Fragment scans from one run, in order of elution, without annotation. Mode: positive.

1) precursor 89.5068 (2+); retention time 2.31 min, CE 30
          mz       I(rel)
-------------------------
     42.0339        0.183
     44.0495        0.065
     68.9935        0.080
     77.9988        1.000
     78.5000        0.037
     82.9966        0.154
     87.0041        0.740
     87.5050        0.031
     89.5068        0.068
     98.5122        0.043
    113.9637        0.605
    131.9743        0.068

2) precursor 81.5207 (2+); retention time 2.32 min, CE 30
          mz       I(rel)
-------------------------
     42.0339        0.266
     49.4995        0.243
     53.0387        0.083
     56.9647        0.364
     58.5045        0.564
     61.0074        0.381
     62.9899        0.077
     67.5098        0.406
     70.0126        1.000
     76.5154        0.087
     79.0179        0.956
     79.0540        0.120
     88.0232        0.104
    127.7256        0.076

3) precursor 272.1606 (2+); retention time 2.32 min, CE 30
          mz       I(rel)
-------------------------
     70.0651        0.777
     72.0809        0.423
     84.0809        0.124
     86.0965        0.539
    110.0709        0.114
    116.0706        0.741
    127.0866        0.855
    128.0705        0.083
    129.1023        0.136
    155.0816        0.698
    173.0922        1.000
    175.1189        0.199
    215.1393        0.281
    255.1389        0.086

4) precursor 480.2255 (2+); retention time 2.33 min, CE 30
          mz       I(rel)
-------------------------
    101.0711        0.593
    129.0659        0.487
    129.1023        0.540
    145.0607        0.166
    173.0555        0.435
    186.1238        0.155
    199.0716        0.161
    244.0932        0.249
    294.6521        0.402
    299.1715        0.519
    414.1996        0.318
    418.2303        0.146
    588.2992        1.000
    589.3018        0.144

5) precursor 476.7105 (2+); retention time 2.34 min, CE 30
          mz       I(rel)
-------------------------
    129.1024        0.239
    147.0767        0.097
    157.1335        1.000
    185.1283        0.294
    191.0665        0.218
    217.0826        0.084
    226.1186        0.109
    244.0934        0.091
    327.6294        0.100
    390.1983        0.166
    459.2201        0.157
    487.2149        0.462
    556.2704        0.247
    670.3149        0.085

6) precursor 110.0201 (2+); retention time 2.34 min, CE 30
          mz       I(rel)
-------------------------
     68.9935        0.087
     77.9988        1.000
     78.5002        0.048
     82.9966        0.032
     87.0041        0.824
     87.5054        0.043
     88.0043        0.039
     89.5068        0.403
     90.0084        0.032
     98.5120        0.253
     99.5122        0.021
    110.0201        0.023
    113.9637        0.352
    131.9742        0.088

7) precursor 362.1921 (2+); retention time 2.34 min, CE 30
          mz       I(rel)
-------------------------
     84.0447        0.029
     86.0965        0.107
    101.0714        0.042
    141.1026        0.056
    143.1185        0.030
    148.0604        0.101
    169.0972        0.020
    187.1441        1.000
    201.1239        0.034
    215.1391        0.171
    261.1447        0.063
    554.3054        0.043
    625.3447        0.048

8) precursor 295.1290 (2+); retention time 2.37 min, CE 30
          mz       I(rel)
-------------------------
     86.0964        0.050
    120.0807        1.000
    130.0497        0.020
    148.0605        0.154
    295.1286        0.058

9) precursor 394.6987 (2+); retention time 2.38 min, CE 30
          mz       I(rel)
-------------------------
     86.0600        0.979
     86.0964        0.366
    129.1025        0.088
    143.0815        0.137
    143.1179        0.848
    171.1124        0.092
    245.1236        0.151
    309.6455        1.000
    310.1476        0.239
    448.2155        0.181
    505.2360        0.767
    506.2390        0.152
    618.2850        0.686
    619.2870        0.183

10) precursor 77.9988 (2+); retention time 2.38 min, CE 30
          mz       I(rel)
-------------------------
     50.0080        0.411
     59.6165        0.416
     77.9988        0.739
     87.0042        1.000
    108.6761        0.481
    113.9636        0.694

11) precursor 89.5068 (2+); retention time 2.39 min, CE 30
          mz       I(rel)
-------------------------
     42.0338        0.179
     44.0495        0.068
     57.4858        0.020
     68.9934        0.143
     77.9988        1.000
     78.5001        0.030
     82.9966        0.143
     87.0040        0.774
     87.5052        0.046
     89.5069        0.053
     98.5119        0.035
    113.9637        0.582
    131.9740        0.081

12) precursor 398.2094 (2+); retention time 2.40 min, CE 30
          mz       I(rel)
-------------------------
    127.0870        0.223
    155.0810        0.237
    182.0815        0.211
    187.1079        1.000
    189.0862        0.290
    197.1041        0.138
    244.1299        0.207
    341.1822        0.147
    427.2410        0.447
    455.2358        0.411
    581.3173        0.393
    609.3120        0.777
    610.3140        0.181
    641.3376        0.146

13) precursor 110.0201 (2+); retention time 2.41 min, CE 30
          mz       I(rel)
-------------------------
     68.9935        0.066
     77.9988        1.000
     78.5000        0.053
     82.9966        0.024
     87.0040        0.866
     87.5055        0.043
     88.0042        0.037
     89.5067        0.396
     90.0082        0.032
     98.5120        0.267
     99.5122        0.024
    110.0200        0.024
    113.9636        0.332
    131.9742        0.093

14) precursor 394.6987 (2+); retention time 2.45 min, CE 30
          mz       I(rel)
-------------------------
     86.0601        0.843
     86.0964        0.329
    143.0814        0.095
    143.1179        0.772
    171.0762        0.072
    171.1127        0.093
    245.1249        0.117
    309.6458        1.000
    310.1469        0.221
    448.2141        0.144
    505.2364        0.762
    506.2384        0.147
    618.2843        0.554
    619.2868        0.143

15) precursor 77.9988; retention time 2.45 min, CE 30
          mz       I(rel)
-------------------------
     40.7189        0.445
     40.7407        0.480
     44.0875        0.455
     45.4926        0.435
     48.6877        0.500
     60.2248        0.416
     77.9989        1.000

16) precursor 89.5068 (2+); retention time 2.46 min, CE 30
          mz       I(rel)
-------------------------
     42.0339        0.166
     44.0495        0.078
     68.9935        0.104
     77.9988        1.000
     78.5000        0.036
     82.9966        0.125
     87.0041        0.691
     87.5056        0.039
     89.5065        0.057
     98.5122        0.040
    113.9637        0.516
    131.9744        0.077

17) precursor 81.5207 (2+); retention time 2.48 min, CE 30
          mz       I(rel)
-------------------------
     42.0338        0.161
     46.0769        0.075
     49.4994        0.205
     53.0386        0.096
     56.9648        0.331
     58.5046        0.685
     61.0073        0.239
     62.9901        0.135
     67.5100        0.386
     70.0126        1.000
     76.5153        0.086
     79.0180        0.889
     79.0542        0.140
     88.0231        0.150

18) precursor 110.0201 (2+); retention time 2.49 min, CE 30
          mz       I(rel)
-------------------------
     68.9935        0.077
     77.9988        1.000
     78.5004        0.050
     82.9965        0.034
     87.0040        0.824
     87.5053        0.046
     88.0042        0.042
     89.5067        0.409
     90.0082        0.033
     98.5120        0.261
     99.0136        0.025
     99.5122        0.027
    113.9636        0.341
    131.9742        0.088

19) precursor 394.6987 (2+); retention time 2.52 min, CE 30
          mz       I(rel)
-------------------------
     86.0600        0.771
     86.0964        0.313
    143.0814        0.086
    143.1178        0.757
    171.0764        0.065
    171.1131        0.101
    245.1247        0.146
    309.6458        1.000
    310.1476        0.235
    448.2160        0.160
    505.2369        0.667
    506.2375        0.149
    618.2846        0.604
    619.2861        0.119

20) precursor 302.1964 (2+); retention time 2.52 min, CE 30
          mz       I(rel)
-------------------------
     69.0698        0.027
     70.0650        0.032
     72.0807        0.100
     84.0443        0.033
     84.0808        0.085
     86.0964        0.204
    118.0866        0.029
    129.1022        0.072
    145.0490        0.030
    162.0761        0.182
    202.1074        0.626
    215.1392        0.032
    240.1351        0.027
    302.1967        1.000

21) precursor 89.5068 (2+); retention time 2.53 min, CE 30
          mz       I(rel)
-------------------------
     42.0338        0.151
     44.0495        0.067
     68.9936        0.077
     77.9988        1.000
     78.5003        0.037
     82.9965        0.137
     87.0040        0.735
     87.5053        0.037
     89.5069        0.051
     96.0090        0.022
     98.5120        0.043
    113.9636        0.531
    131.9742        0.066

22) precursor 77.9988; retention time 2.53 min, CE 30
          mz       I(rel)
-------------------------
     41.2486        0.890
     46.3521        0.877
     53.6411        1.000

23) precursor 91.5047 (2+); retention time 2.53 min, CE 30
          mz       I(rel)
-------------------------
     42.0338        0.073
     44.0494        0.076
     45.0528        0.061
     70.5523        0.046
     79.9967        0.337
     88.0041        0.065
     88.5034        0.131
     89.0020        1.000
     91.5048        0.092
     98.0073        0.129
     98.1285        0.044
    117.9598        0.095
    129.2636        0.042
    135.9699        0.084

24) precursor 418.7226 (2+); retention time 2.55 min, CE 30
          mz       I(rel)
-------------------------
    102.0552        0.132
    127.0867        1.000
    155.0816        0.898
    173.0924        0.098
    201.0869        0.204
    219.1337        0.107
    226.1190        0.183
    329.1947        0.164
    554.3066        0.380
    555.3069        0.100
    611.3259        0.737
    612.3277        0.251
    682.3636        0.896
    683.3647        0.216

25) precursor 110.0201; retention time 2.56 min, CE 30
          mz       I(rel)
-------------------------
     42.0338        0.121
     68.9935        0.060
     77.9988        1.000
     78.9989        0.021
     82.9966        0.031
     87.0040        0.883
     88.0042        0.055
     90.0083        0.024

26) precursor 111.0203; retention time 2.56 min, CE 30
          mz       I(rel)
-------------------------
     42.0338        0.136
     69.9935        0.024
     77.9988        0.176
     78.9989        0.379
     79.9966        0.032
     87.0041        0.208
     88.0042        1.000
     89.0019        0.094
     90.0084        0.080
     97.0095        0.109
     99.0135        0.052
    100.0140        0.029
    111.0203        0.029

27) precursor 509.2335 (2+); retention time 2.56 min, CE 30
          mz       I(rel)
-------------------------
    171.1133        0.141
    201.1241        0.141
    294.6399        0.228
    317.1092        0.135
    345.1862        0.183
    442.2051        0.239
    489.2418        0.228
    586.2568        0.410
    588.2756        1.000
    589.2773        0.213
    675.3096        0.245
    714.3174        0.239
    732.3274        0.944
    733.3325        0.334

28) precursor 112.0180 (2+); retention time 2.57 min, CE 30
          mz       I(rel)
-------------------------
     70.9418        0.127
     79.9967        0.367
     88.0042        0.109
     88.5063        0.138
     89.0020        1.000
     89.5029        0.071
     91.5047        0.349
     98.0072        0.135
     99.5122        0.063
    100.0139        0.088
    100.5099        0.615
    117.9595        0.127
    135.9703        0.112
    140.9755        0.078

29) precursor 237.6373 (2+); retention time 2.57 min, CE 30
          mz       I(rel)
-------------------------
     69.0698        0.244
     70.0652        0.313
     72.0809        0.684
     84.0807        0.203
     86.0965        1.000
    112.0872        0.175
    129.1024        0.342
    159.1131        0.215
    175.1192        0.481
    192.1024        0.470
    255.1098        0.349
    288.2025        0.840
    290.1457        0.989
    403.2286        0.853

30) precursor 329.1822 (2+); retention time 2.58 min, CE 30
          mz       I(rel)
-------------------------
     70.0652        1.000
     72.0808        0.149
     86.0965        0.123
    116.0703        0.130
    129.1023        0.122
    155.0811        0.100
    169.1338        0.107
    173.0922        0.136
    175.1191        0.162
    184.1076        0.102
    212.1028        0.343
    215.1384        0.576
    232.1297        0.181
    311.1314        0.116

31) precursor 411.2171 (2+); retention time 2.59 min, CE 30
          mz       I(rel)
-------------------------
     86.0598        0.067
    127.0866        1.000
    129.1022        0.060
    155.0816        0.257
    244.1300        0.071
    255.1455        0.066
    266.1141        0.215
    309.1563        0.063
    497.2813        0.072
    554.3035        0.142
    650.3250        0.089
    667.3522        0.992
    667.4902        0.064
    668.3569        0.290

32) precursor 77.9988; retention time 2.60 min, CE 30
          mz       I(rel)
-------------------------
     60.3463        0.777
     60.3508        0.773
     68.9295        0.939
     77.9986        1.000

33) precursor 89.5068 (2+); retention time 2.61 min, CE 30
          mz       I(rel)
-------------------------
     42.0338        0.155
     44.0495        0.095
     68.9935        0.082
     77.9988        1.000
     78.5000        0.046
     82.9966        0.117
     87.0041        0.812
     87.5057        0.041
     89.5069        0.066
     98.5118        0.047
    113.9636        0.501
    114.9659        0.023
    131.9743        0.068

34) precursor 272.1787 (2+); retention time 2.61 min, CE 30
          mz       I(rel)
-------------------------
     60.0444        0.137
     70.0652        0.275
     72.0808        0.954
     86.0964        1.000
    116.0707        0.416
    129.1024        0.130
    143.1178        0.164
    147.1126        0.168
    173.0921        0.458
    185.1647        0.173
    187.0711        0.169
    215.1392        0.400
    244.1653        0.391
    331.1968        0.205

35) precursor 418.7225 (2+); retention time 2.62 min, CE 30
          mz       I(rel)
-------------------------
    127.0866        1.000
    141.1024        0.113
    155.0815        0.765
    215.1024        0.103
    226.1186        0.197
    283.1399        0.098
    329.1928        0.155
    390.2118        0.096
    554.3054        0.384
    555.3076        0.105
    611.3259        0.725
    612.3290        0.194
    682.3632        0.891
    683.3654        0.269

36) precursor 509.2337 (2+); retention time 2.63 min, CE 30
          mz       I(rel)
-------------------------
    127.0502        0.142
    145.0606        0.164
    173.0558        0.150
    294.6406        0.213
    345.1871        0.159
    442.2036        0.251
    489.2425        0.221
    586.2571        0.344
    588.2741        0.761
    589.2756        0.155
    675.3068        0.247
    714.3199        0.142
    732.3275        1.000
    733.3289        0.278

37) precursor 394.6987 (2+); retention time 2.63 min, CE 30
          mz       I(rel)
-------------------------
     86.0601        0.993
     86.0965        0.379
    120.0809        0.223
    143.1180        0.830
    235.1087        0.121
    245.1248        0.125
    309.6459        1.000
    310.1488        0.194
    311.1603        0.123
    448.2154        0.144
    505.2371        0.724
    506.2369        0.132
    618.2834        0.594
    619.2916        0.169

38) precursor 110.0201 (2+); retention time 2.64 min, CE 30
          mz       I(rel)
-------------------------
     68.9935        0.068
     77.9988        1.000
     78.5004        0.048
     82.9966        0.023
     87.0041        0.862
     87.5055        0.047
     88.0043        0.045
     89.5068        0.433
     90.0085        0.035
     98.5120        0.265
     99.5123        0.028
    110.0200        0.026
    113.9637        0.302
    131.9743        0.088

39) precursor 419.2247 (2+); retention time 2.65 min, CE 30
          mz       I(rel)
-------------------------
    127.0866        1.000
    141.1021        0.110
    155.0815        0.834
    208.1077        0.094
    226.1186        0.169
    255.1455        0.087
    283.1400        0.086
    329.1934        0.185
    554.3047        0.357
    555.3076        0.134
    611.3261        0.769
    612.3294        0.277
    682.3633        0.827
    683.3654        0.293

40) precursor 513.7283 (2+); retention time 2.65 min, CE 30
          mz       I(rel)
-------------------------
    110.0715        0.056
    143.0818        0.141
    147.0768        0.085
    155.0821        0.081
    171.0767        0.280
    226.1186        0.056
    260.1242        1.000
    261.1274        0.062
    339.1679        0.086
    370.1762        0.066
    454.1924        0.123
    467.2246        0.084
    528.2394        0.115
    639.2734        0.139

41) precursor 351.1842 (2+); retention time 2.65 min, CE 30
          mz       I(rel)
-------------------------
     86.0601        0.793
     86.0965        0.617
    101.0709        0.126
    129.1024        0.133
    143.1179        1.000
    171.1135        0.115
    189.1238        0.169
    266.1300        0.643
    266.6312        0.176
    267.1340        0.924
    315.1551        0.186
    418.2044        0.507
    419.2088        0.120
    531.2515        0.546

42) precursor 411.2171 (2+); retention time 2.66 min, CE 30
          mz       I(rel)
-------------------------
     86.0600        0.055
    127.0866        0.907
    128.0901        0.047
    155.0815        0.304
    171.0764        0.036
    249.1464        0.040
    266.1131        0.072
    334.1795        0.038
    382.7057        0.040
    497.2834        0.098
    554.3043        0.132
    650.3279        0.070
    667.3528        1.000
    668.3552        0.292

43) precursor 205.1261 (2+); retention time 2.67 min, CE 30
          mz       I(rel)
-------------------------
     55.0543        0.085
     72.0808        1.000
     73.0842        0.039
     84.0808        0.552
    101.1072        0.076
    110.0711        0.039
    120.0807        0.104
    129.1023        0.275
    136.0756        0.062
    147.1123        0.082
    178.0610        0.050
    263.1494        0.107
    293.1497        0.050
    310.1755        0.068

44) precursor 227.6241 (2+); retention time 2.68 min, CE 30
          mz       I(rel)
-------------------------
     70.0653        0.274
     84.0447        0.123
     86.0964        1.000
     88.0393        0.138
    100.1124        0.156
    110.0713        0.347
    116.0705        0.216
    181.0971        0.162
    195.0877        0.279
    209.0903        0.189
    263.1511        0.155
    266.1250        0.185
    294.1189        0.129
    323.1466        0.128

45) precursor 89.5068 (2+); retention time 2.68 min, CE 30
          mz       I(rel)
-------------------------
     42.0339        0.171
     44.0495        0.103
     57.4860        0.023
     68.9935        0.076
     77.9988        1.000
     78.5001        0.052
     82.9966        0.122
     87.0040        0.795
     87.5054        0.041
     89.5068        0.057
     98.5118        0.048
    113.9637        0.535
    131.9742        0.078

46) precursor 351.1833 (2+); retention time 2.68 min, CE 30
          mz       I(rel)
-------------------------
     86.0601        1.000
     86.0964        0.633
    129.1026        0.138
    143.1179        0.951
    171.0767        0.105
    189.1239        0.108
    266.1297        0.946
    266.6302        0.226
    267.1343        0.662
    315.1540        0.151
    418.2040        0.714
    514.2272        0.121
    531.2520        0.653
    532.2585        0.154

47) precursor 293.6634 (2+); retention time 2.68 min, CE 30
          mz       I(rel)
-------------------------
     70.0652        1.000
     72.0809        0.266
     84.0809        0.402
     86.0967        0.104
    118.0868        0.079
    120.0809        0.193
    129.1022        0.401
    147.0763        0.065
    186.1249        0.086
    191.1180        0.074
    215.1393        0.088
    297.1563        0.078
    343.1617        0.060
    372.1880        0.184

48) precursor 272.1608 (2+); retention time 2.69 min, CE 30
          mz       I(rel)
-------------------------
     60.0444        0.085
     70.0652        1.000
     72.0807        0.256
     86.0964        0.598
    116.0705        0.181
    129.1022        0.142
    143.1180        0.390
    169.1334        0.644
    173.0920        0.188
    197.1286        0.195
    215.1391        0.170
    244.1658        0.175
    272.1622        0.196
    372.2252        0.083

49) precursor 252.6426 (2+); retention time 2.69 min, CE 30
          mz       I(rel)
-------------------------
     60.0445        1.000
     70.0289        0.154
     70.0655        0.107
     86.0964        0.267
    110.0712        0.100
    126.0550        0.086
    156.0767        0.082
    175.1193        0.106
    189.0879        0.079
    286.1519        0.135
    288.2027        0.262
    304.1610        0.299
    399.2354        0.108
    417.2461        0.245

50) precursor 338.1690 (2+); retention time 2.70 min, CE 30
          mz       I(rel)
-------------------------
     84.0444        0.938
     86.0965        0.397
    102.0550        1.000
    130.0500        0.703
    148.0605        0.731
    241.0820        0.246
    241.1301        0.124
    269.1246        0.138
    286.1510        0.594
    371.2404        0.562
    372.2412        0.105
    399.2353        0.515
    500.2826        0.413
    528.2783        0.234

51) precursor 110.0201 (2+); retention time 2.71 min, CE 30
          mz       I(rel)
-------------------------
     68.9935        0.061
     77.9988        1.000
     78.5004        0.048
     82.9966        0.022
     87.0041        0.900
     87.5054        0.055
     88.0043        0.049
     89.5068        0.411
     90.0082        0.032
     98.5120        0.274
     99.5122        0.035
    110.0200        0.030
    113.9637        0.302
    131.9743        0.095

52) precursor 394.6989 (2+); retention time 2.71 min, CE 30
          mz       I(rel)
-------------------------
     86.0601        0.862
     86.0964        0.396
    129.1020        0.185
    143.0814        0.112
    143.1179        0.865
    171.1134        0.107
    245.1238        0.118
    309.6460        1.000
    310.1460        0.240
    448.2145        0.176
    505.2365        0.722
    506.2387        0.130
    618.2851        0.604
    619.2855        0.154

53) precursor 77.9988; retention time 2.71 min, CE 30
          mz       I(rel)
-------------------------
     55.6643        0.810
     77.9987        1.000

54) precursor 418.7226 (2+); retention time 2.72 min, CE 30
          mz       I(rel)
-------------------------
    127.0867        1.000
    141.1024        0.135
    155.0815        0.842
    208.1083        0.097
    226.1187        0.194
    283.1399        0.092
    329.1941        0.144
    390.2106        0.080
    554.3047        0.393
    555.3069        0.101
    611.3263        0.857
    612.3295        0.194
    682.3636        0.979
    683.3658        0.264

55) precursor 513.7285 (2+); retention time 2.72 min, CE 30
          mz       I(rel)
-------------------------
    143.0818        0.162
    147.0768        0.097
    171.0764        0.345
    242.1133        0.085
    260.1241        1.000
    261.1255        0.077
    339.1675        0.109
    396.1868        0.061
    454.1931        0.159
    467.2264        0.086
    528.2446        0.096
    542.2220        0.061
    639.2754        0.202
    767.3340        0.061

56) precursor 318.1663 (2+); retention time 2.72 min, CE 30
          mz       I(rel)
-------------------------
     70.0651        0.077
     72.0808        0.042
     86.0964        0.875
     87.0997        0.040
     90.0550        0.037
    110.0714        0.045
    129.1024        0.057
    143.1180        0.085
    157.1338        0.036
    183.1128        0.122
    187.0712        0.056
    201.1234        1.000
    205.0820        0.204
    229.1181        0.230

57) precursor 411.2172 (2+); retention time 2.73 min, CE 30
          mz       I(rel)
-------------------------
     86.0600        0.059
    127.0866        0.867
    128.0902        0.038
    155.0815        0.301
    171.0766        0.031
    249.1455        0.035
    334.1789        0.041
    382.7068        0.029
    396.1860        0.032
    497.2833        0.096
    554.3051        0.133
    650.3282        0.065
    667.3527        1.000
    668.3552        0.280

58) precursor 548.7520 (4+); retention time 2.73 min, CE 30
          mz       I(rel)
-------------------------
    155.0815        0.369
    171.0763        0.206
    186.1234        0.239
    396.2264        0.127
    593.2767        0.103
    623.2878        0.110
    623.6191        0.141
    628.3048        1.000
    629.3093        0.292
    630.3062        0.094
    680.3090        0.090
    813.4199        0.130
    885.9031        0.082
    886.4020        0.092

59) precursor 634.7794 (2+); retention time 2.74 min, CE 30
          mz       I(rel)
-------------------------
    143.0817        0.122
    147.0768        0.097
    171.0767        0.303
    226.1194        0.094
    242.1157        0.075
    260.1242        1.000
    261.1260        0.085
    340.1617        0.055
    357.1404        0.058
    431.1896        0.111
    451.1930        0.192
    542.2216        0.191
    709.3204        0.043
   1009.4282        0.054

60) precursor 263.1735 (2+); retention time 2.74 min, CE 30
          mz       I(rel)
-------------------------
     70.0652        0.367
     72.0808        0.098
     84.0443        0.060
     84.0806        0.156
     86.0965        1.000
    126.0551        0.056
    129.1021        0.114
    147.1132        0.125
    157.1335        0.702
    171.1128        0.060
    185.1285        0.077
    226.1552        0.098
    244.1658        0.538
    341.2187        0.355

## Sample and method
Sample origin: Lacticaseibacillus casei
MS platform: Thermo Orbitrap Exploris 120
Method: positive ion mode, reversed phase
Material: bacterial cells
Treatment: hydrogen peroxide oxidative stress
Dose: 1.5 mM
Medium: MRS
Genotype: wild type
Time: 2 hours
Data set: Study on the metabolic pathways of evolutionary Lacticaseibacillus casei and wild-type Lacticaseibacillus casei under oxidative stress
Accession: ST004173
